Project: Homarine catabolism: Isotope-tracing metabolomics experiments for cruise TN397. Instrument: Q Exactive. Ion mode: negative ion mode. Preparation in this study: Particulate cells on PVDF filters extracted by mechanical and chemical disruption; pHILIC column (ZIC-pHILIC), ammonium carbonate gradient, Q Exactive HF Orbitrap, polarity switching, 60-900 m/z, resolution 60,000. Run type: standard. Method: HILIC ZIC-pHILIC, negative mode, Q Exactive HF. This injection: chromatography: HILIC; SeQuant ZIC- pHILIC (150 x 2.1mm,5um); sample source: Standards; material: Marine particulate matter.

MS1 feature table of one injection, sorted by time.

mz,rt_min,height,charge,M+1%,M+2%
78.9178,7.24,7.0e4,-,-,-
79.9563,7.26,1.0e5,-,-,-
100.0030,7.26,7.0e4,-,-,-
383.0959,7.26,6.1e4,-,-,-
207.0885,7.26,5.9e4,-,-,-
112.9983,7.27,1.3e5,-,-,-
164.0823,7.27,9.4e4,-,-,-
173.0063,7.27,8.8e4,-,-,-
87.0189,7.27,8.6e4,-,-,-
149.0826,7.27,7.4e4,-,-,-
117.0449,7.27,5.2e4,-,-,-
174.0110,7.29,8.5e4,-,-,-
73.0158,7.29,7.6e4,-,-,-
72.9920,7.29,7.5e4,-,-,-
96.0193,7.30,5.9e4,-,-,-
214.0806,7.32,1.1e5,-,-,-
328.9758,7.35,8.3e4,-,-,-
311.0276,7.38,1.1e5,-,-,-
61.0271,7.40,1.2e5,-,-,-
102.7693,7.40,1.0e5,-,-,-
204.0882,7.40,9.4e4,-,-,-
120.0194,7.40,8.2e4,-,-,-
103.3097,7.40,8.2e4,-,-,-
205.1597,7.41,1.2e5,-,-,-
471.9441,7.41,5.6e4,-,-,-
103.0199,7.44,2.0e5,-,-,-
200.0940,7.44,8.7e4,-,-,-
217.0103,7.44,7.4e4,-,-,-
256.2366,7.46,8.9e4,-,-,-
245.0530,7.46,6.8e4,-,-,-
123.6133,7.46,6.3e4,-,-,-
61.0359,7.47,1.3e5,-,-,-
162.0779,7.49,1.1e5,-,-,-
112.0147,7.49,6.5e4,-,-,-
100.0030,7.49,6.4e4,-,-,-
118.9411,7.50,1.0e5,-,-,-
138.0301,7.50,7.1e4,-,-,-
159.0670,7.52,4.7e5,-,-,-
146.0716,7.52,4.6e5,-,-,-
171.0671,7.52,4.3e5,-,-,-
190.0619,7.52,3.4e5,-,-,-
138.0665,7.52,3.0e5,-,-,-
135.0668,7.52,2.4e5,-,-,-
172.0625,7.52,2.3e5,-,-,-
189.0778,7.52,1.9e5,-,-,-
168.0331,7.52,1.7e5,-,-,-
119.0242,7.52,1.5e5,-,-,-
133.0399,7.52,1.4e5,-,-,-
160.0623,7.52,1.3e5,-,-,-
160.0510,7.52,1.3e5,-,-,-
133.0593,7.52,1.3e5,-,-,-
213.0891,7.52,1.3e5,-,-,-
104.0244,7.52,1.2e5,-,-,-
148.0621,7.52,1.2e5,-,-,-
108.0387,7.52,1.2e5,-,-,-
151.0618,7.52,1.2e5,-,-,-
216.0892,7.52,1.1e5,-,-,-
185.0829,7.52,1.1e5,-,-,-
127.0504,7.52,1.1e5,-,-,-
137.0461,7.52,1.1e5,-,-,-
109.0510,7.52,1.1e5,-,-,-
95.0605,7.52,1.1e5,-,-,-
165.0777,7.52,1.1e5,-,-,-
158.0466,7.52,1.0e5,-,-,-
199.0736,7.52,9.7e4,-,-,-
184.0624,7.52,9.6e4,-,-,-
164.0459,7.52,9.2e4,-,-,-
140.0458,7.52,9.1e4,-,-,-
191.0936,7.52,9.1e4,-,-,-
179.0571,7.52,9.0e4,-,-,-
134.0464,7.52,8.1e4,-,-,-
188.0936,7.52,7.7e4,-,-,-
85.0397,7.52,7.5e4,-,-,-
225.0894,7.52,6.8e4,-,-,-
117.0449,7.52,6.8e4,-,-,-
61.0102,7.52,5.2e4,-,-,-
152.0016,7.53,3.1e5,-,-,-
158.0718,7.53,1.0e5,-,-,-
79.9563,7.53,9.2e4,-,-,-
183.0673,7.53,9.1e4,-,-,-
174.0668,7.53,8.3e4,-,-,-
235.1214,7.53,7.1e4,-,-,-
178.0618,7.53,7.0e4,-,-,-
227.0837,7.53,5.9e4,-,-,-
239.1401,7.53,5.8e4,-,-,-
61.0016,7.55,2.5e5,-,-,-
73.0158,7.55,8.9e4,-,-,-
101.0763,7.58,7.2e4,-,-,-
76.9869,7.59,3.2e5,-,-,-
289.0935,7.59,1.1e5,-,-,-
284.2681,7.59,6.8e4,-,-,-
191.0569,7.61,4.5e4,-,-,-
154.0615,7.67,3.9e4,-,-,-
115.0292,7.68,5.0e4,-,-,-
320.0117,7.68,4.5e4,-,-,-
84.0444,7.70,7.8e4,-,-,-
61.0016,7.73,3.3e5,-,-,-
61.0359,7.73,1.2e5,-,-,-
173.9570,7.75,5.6e4,-,-,-
61.0271,7.76,8.8e4,-,-,-
134.0464,7.76,6.2e4,-,-,-
146.0716,7.78,3.8e5,-,-,-
98.0237,7.78,3.6e5,-,-,-
190.0618,7.78,3.3e5,-,-,-
139.0505,7.78,1.1e5,-,-,-
161.0827,7.78,1.1e5,-,-,-
123.0667,7.78,9.3e4,-,-,-
203.0936,7.78,9.2e4,-,-,-
112.0506,7.78,8.2e4,-,-,-
153.0662,7.78,8.2e4,-,-,-
154.0615,7.78,7.8e4,-,-,-
193.0728,7.78,6.8e4,-,-,-
211.0737,7.78,5.9e4,-,-,-
200.0575,7.78,5.5e4,-,-,-
151.0506,7.78,4.9e4,-,-,-
116.0344,7.79,1.4e5,-,-,-
147.0486,7.79,1.2e5,-,-,-
61.0103,7.79,5.3e4,-,-,-
99.0554,7.79,5.1e4,-,-,-
239.1133,7.79,4.4e4,-,-,-
61.0367,7.81,6.2e4,-,-,-
178.0618,7.81,6.1e4,-,-,-
125.0712,7.81,4.4e4,-,-,-
230.1050,7.81,4.1e4,-,-,-
205.0729,7.81,4.0e4,-,-,-
89.0134,7.84,1.7e5,-,-,-
152.0459,7.84,1.3e5,-,-,-
161.0463,7.84,1.3e5,-,-,-
96.0081,7.84,1.2e5,-,-,-
176.0825,7.84,6.8e4,-,-,-
238.9909,7.84,6.3e4,-,-,-
228.0891,7.84,6.2e4,-,-,-
110.0238,7.84,5.4e4,-,-,-
191.0571,7.84,5.2e4,-,-,-
199.0736,7.84,4.9e4,-,-,-
126.0300,7.84,3.7e4,-,-,-
149.0349,7.84,3.7e4,-,-,-
150.0302,7.85,6.9e4,-,-,-
80.0243,7.85,6.3e4,-,-,-
105.0448,7.87,4.7e5,-,-,-
169.0515,7.87,5.6e4,-,-,-
178.0730,7.87,4.4e4,-,-,-
155.0357,7.87,3.9e4,-,-,-
176.9898,7.89,1.1e5,-,-,-
76.0029,7.89,9.5e4,-,-,-
158.0717,7.89,6.3e4,-,-,-
141.0549,7.89,6.0e4,-,-,-
147.0557,7.89,4.0e4,-,-,-
82.9599,7.90,6.2e4,-,-,-
79.0290,7.92,5.8e4,-,-,-
264.1094,7.93,1.6e5,-,-,-
61.0270,7.93,8.7e4,-,-,-
100.9699,7.93,3.7e4,-,-,-
97.0648,7.96,8.4e4,-,-,-
171.1385,7.98,4.3e4,-,-,-
239.1402,7.99,6.0e4,-,-,-
76.9903,7.99,5.0e4,-,-,-
61.0099,7.99,4.7e4,-,-,-
213.0740,8.01,7.9e4,-,-,-
80.0107,8.01,5.9e4,-,-,-
202.1085,8.01,5.7e4,-,-,-
159.0670,8.04,3.6e5,-,-,-
76.9869,8.04,3.3e5,-,-,-
175.0621,8.04,3.1e5,-,-,-
69.0083,8.04,2.6e5,-,-,-
108.0557,8.04,2.3e5,-,-,-
98.0349,8.04,1.6e5,-,-,-
146.0353,8.04,1.3e5,-,-,-
174.0780,8.04,1.1e5,-,-,-
94.0036,8.04,1.0e5,-,-,-
210.0784,8.04,9.3e4,-,-,-
142.0403,8.04,7.2e4,-,-,-
174.0668,8.04,6.7e4,-,-,-
112.0506,8.04,6.1e4,-,-,-
115.0139,8.04,5.2e4,-,-,-
227.0820,8.04,4.1e4,-,-,-
293.1767,8.04,3.9e4,-,-,-
178.8437,8.07,4.3e4,-,-,-
282.9827,8.09,4.3e4,-,-,-
252.8844,8.10,2.1e5,-,-,-
254.8823,8.10,1.9e5,-,-,-
214.0808,8.10,1.0e5,-,-,-
284.2681,8.10,6.3e4,-,-,-
115.0292,8.10,5.9e4,-,-,-
268.0707,8.12,4.3e4,-,-,-
156.0560,8.13,8.0e4,-,-,-
301.8891,8.13,6.6e4,-,-,-
123.0668,8.13,4.5e4,-,-,-
117.0449,8.16,5.5e4,-,-,-
348.9983,8.16,5.5e4,-,-,-
146.0546,8.18,6.2e4,-,-,-
134.9597,8.18,5.0e4,-,-,-
157.0115,8.18,4.8e4,-,-,-
171.1385,8.18,4.3e4,-,-,-
478.1622,8.19,7.0e4,-,-,-
100.0030,8.19,5.6e4,-,-,-
289.0563,8.19,5.5e4,-,-,-
185.0454,8.21,9.9e4,-,-,-
213.0738,8.21,6.7e4,-,-,-
190.0619,8.21,6.0e4,-,-,-
135.0304,8.23,4.5e5,-,-,-
137.9398,8.23,1.6e5,-,-,-
235.9535,8.23,4.5e4,-,-,-
117.0912,8.23,4.3e4,-,-,-
200.0576,8.23,3.7e4,-,-,-
535.1551,8.24,6.8e4,-,-,-
154.0615,8.24,4.3e4,-,-,-
196.0626,8.26,4.6e4,-,-,-
99.0554,8.26,3.8e4,-,-,-
129.0298,8.26,3.8e4,-,-,-
116.0344,8.26,3.7e4,-,-,-
61.0431,8.27,5.3e4,-,-,-
61.0367,8.30,6.3e4,-,-,-
68.0243,8.30,6.0e4,-,-,-
61.0102,8.32,5.2e4,-,-,-
122.0350,8.35,2.7e5,-,-,-
90.0087,8.35,2.3e5,-,-,-
79.9562,8.35,5.0e4,-,-,-
199.0737,8.35,4.6e4,-,-,-
149.0543,8.35,4.1e4,-,-,-
94.0036,8.36,4.9e4,-,-,-
191.0571,8.36,4.3e4,-,-,-
96.9764,8.38,3.9e5,-,-,-
337.9064,8.38,4.3e4,-,-,-
141.0549,8.38,4.2e4,-,-,-
112.0395,8.39,8.5e4,-,-,-
213.0887,8.39,6.7e4,-,-,-
96.0445,8.39,5.0e4,-,-,-
154.0866,8.39,4.9e4,-,-,-
117.0449,8.39,4.2e4,-,-,-
76.9869,8.41,1.9e5,-,-,-
310.9026,8.41,4.4e4,-,-,-
148.0621,8.42,6.7e4,-,-,-
208.9344,8.44,4.9e4,-,-,-
204.0888,8.48,5.1e4,-,-,-
132.0195,8.48,5.1e4,-,-,-
147.0849,8.50,9.1e4,-,-,-
146.0716,8.52,4.2e5,-,-,-
122.0350,8.52,3.1e5,-,-,-
190.0619,8.52,2.9e5,-,-,-
108.0193,8.52,2.1e5,-,-,-
116.0245,8.52,1.6e5,-,-,-
202.0733,8.52,1.5e5,-,-,-
160.0622,8.52,1.3e5,-,-,-
207.0885,8.52,1.2e5,-,-,-
139.0505,8.52,1.1e5,-,-,-
225.0894,8.52,9.5e4,-,-,-
153.0663,8.52,8.3e4,-,-,-
188.0575,8.52,6.8e4,-,-,-
176.0825,8.52,6.7e4,-,-,-
134.0463,8.52,6.6e4,-,-,-
112.0507,8.52,6.6e4,-,-,-
193.0729,8.52,5.9e4,-,-,-
123.0667,8.52,5.8e4,-,-,-
257.9394,8.52,5.4e4,-,-,-
126.0664,8.52,5.3e4,-,-,-
151.0506,8.52,5.3e4,-,-,-
108.0445,8.52,5.0e4,-,-,-
196.0627,8.52,4.7e4,-,-,-
123.0303,8.52,4.2e4,-,-,-
105.0448,8.53,4.4e5,-,-,-
172.0624,8.53,1.4e5,-,-,-
213.0889,8.53,5.7e4,-,-,-
154.0504,8.53,4.3e4,-,-,-
136.0396,8.55,2.0e5,-,-,-
154.0616,8.55,6.0e4,-,-,-
115.0503,8.55,4.8e4,-,-,-
77.9685,8.56,8.6e4,-,-,-
140.0709,8.56,4.6e4,-,-,-
293.1766,8.56,4.1e4,-,-,-
100.9846,8.58,1.2e5,-,-,-
320.0480,8.58,6.4e4,-,-,-
151.0393,8.58,5.3e4,-,-,-
116.5486,8.59,4.1e4,-,-,-
139.9372,8.59,4.1e4,-,-,-
273.0984,8.62,5.9e4,-,-,-
214.0806,8.64,8.3e4,-,-,-
109.0510,8.64,5.8e4,-,-,-
114.9348,8.64,4.3e4,-,-,-
203.0935,8.65,5.0e4,-,-,-
97.0649,8.65,4.5e4,-,-,-
94.0401,8.65,4.2e4,-,-,-
122.0350,8.67,2.9e5,-,-,-
107.0371,8.67,6.1e4,-,-,-
143.0355,8.67,6.0e4,-,-,-
132.0194,8.67,5.7e4,-,-,-
61.0267,8.68,8.9e4,-,-,-
239.1130,8.68,4.0e4,-,-,-
102.0550,8.70,4.7e5,-,-,-
129.0297,8.70,5.4e4,-,-,-
116.0344,8.70,4.9e4,-,-,-
221.1546,8.70,4.4e4,-,-,-
232.9248,8.71,9.2e4,-,-,-
471.9440,8.71,5.6e4,-,-,-
310.9028,8.71,5.0e4,-,-,-
91.0390,8.73,5.0e4,-,-,-
227.0809,8.73,3.8e4,-,-,-
194.9056,8.75,1.3e5,-,-,-
101.0346,8.75,5.4e4,-,-,-
239.1402,8.75,4.5e4,-,-,-
105.0448,8.76,4.1e5,-,-,-
289.0935,8.76,3.6e5,1,13,-
170.9964,8.76,1.3e5,-,-,-
156.0560,8.76,7.3e4,-,-,-
148.0621,8.76,7.2e4,-,-,-
210.0785,8.76,6.0e4,-,-,-
78.9657,8.76,5.6e4,-,-,-
125.0711,8.76,4.8e4,-,-,-
284.2680,8.76,4.5e4,-,-,-
112.0394,8.76,3.9e4,-,-,-
84.0444,8.78,4.9e4,-,-,-
61.0175,8.81,4.0e5,-,-,-
94.9307,8.81,5.2e4,-,-,-
155.9463,8.81,5.2e4,-,-,-
211.9125,8.81,4.9e4,-,-,-
116.0469,8.82,2.6e5,-,-,-
235.9537,8.82,1.1e5,-,-,-
174.9543,8.82,1.1e5,-,-,-
248.7663,8.82,4.6e4,-,-,-
173.9570,8.84,1.4e5,-,-,-
61.0269,8.84,8.9e4,-,-,-
117.9278,8.84,4.6e4,-,-,-
140.9648,8.84,4.2e4,-,-,-
156.9433,8.84,4.0e4,-,-,-
137.9398,8.85,1.4e5,-,-,-
157.0115,8.85,4.6e4,-,-,-
93.0448,8.87,9.8e4,-,-,-
146.0716,8.88,4.2e5,-,-,-
190.0618,8.88,3.5e5,-,-,-
121.0398,8.88,1.8e5,-,-,-
84.0193,8.88,1.8e5,-,-,-
135.0668,8.88,1.7e5,-,-,-
179.0570,8.88,1.2e5,-,-,-
61.0358,8.88,1.0e5,-,-,-
178.0618,8.88,9.5e4,-,-,-
207.0886,8.88,9.3e4,-,-,-
94.0400,8.88,8.8e4,-,-,-
123.0191,8.88,8.4e4,-,-,-
151.0618,8.88,7.9e4,-,-,-
225.0893,8.88,7.1e4,-,-,-
112.0506,8.88,6.5e4,-,-,-
188.0575,8.88,5.8e4,-,-,-
115.0503,8.88,5.6e4,-,-,-
257.9393,8.88,5.4e4,-,-,-
134.0464,8.88,5.3e4,-,-,-
126.0300,8.88,5.3e4,-,-,-
149.0826,8.88,5.2e4,-,-,-
153.0663,8.88,5.2e4,-,-,-
151.0505,8.88,4.4e4,-,-,-
191.0571,8.88,3.7e4,-,-,-
194.9395,8.90,5.0e4,-,-,-
196.0625,8.90,4.9e4,-,-,-
203.0935,8.90,4.8e4,-,-,-
122.0350,8.91,3.4e5,-,-,-
109.0509,8.91,7.2e4,-,-,-
204.0888,8.91,6.0e4,-,-,-
112.0143,8.91,5.1e4,-,-,-
147.0301,8.91,5.0e4,-,-,-
115.0292,8.91,4.9e4,-,-,-
117.0449,8.91,4.0e4,-,-,-
96.0193,8.91,4.0e4,-,-,-
255.1001,8.91,3.8e4,-,-,-
83.0127,8.95,5.0e4,-,-,-
122.0714,8.96,4.7e4,-,-,-
129.0297,8.96,4.5e4,-,-,-
154.0615,8.96,4.0e4,-,-,-
94.0036,8.98,6.5e4,-,-,-
174.0668,8.98,4.7e4,-,-,-
129.0549,8.99,6.5e4,-,-,-
171.1385,9.01,4.7e4,-,-,-
183.0672,9.02,8.0e4,-,-,-
228.0891,9.02,5.0e4,-,-,-
213.0890,9.04,7.2e4,-,-,-
61.0100,9.04,4.4e4,-,-,-
119.0339,9.05,1.7e5,-,-,-
210.9316,9.07,1.7e5,-,-,-
257.9394,9.07,7.9e4,-,-,-
136.8908,9.07,6.7e4,-,-,-
208.9344,9.08,3.6e5,-,-,-
134.8938,9.08,1.9e5,-,-,-
246.0574,9.08,6.9e4,-,-,-
169.0515,9.08,4.5e4,-,-,-
97.0649,9.08,4.5e4,-,-,-
61.0103,9.10,6.1e4,-,-,-
61.0046,9.10,4.9e4,-,-,-
117.0911,9.10,4.2e4,-,-,-
98.9658,9.11,2.9e5,-,-,-
185.0456,9.11,4.5e4,-,-,-
194.0587,9.14,7.9e4,-,-,-
115.0059,9.14,3.8e4,-,-,-
66.0086,9.16,4.2e5,-,-,-
76.9869,9.16,2.9e5,-,-,-
69.0083,9.16,1.9e5,-,-,-
68.0243,9.16,5.8e4,-,-,-
171.1386,9.16,4.4e4,-,-,-
191.0570,9.16,4.0e4,-,-,-
113.0234,9.16,3.9e4,-,-,-
141.0549,9.16,3.7e4,-,-,-
140.0709,9.17,5.0e4,-,-,-
115.0504,9.17,3.8e4,-,-,-
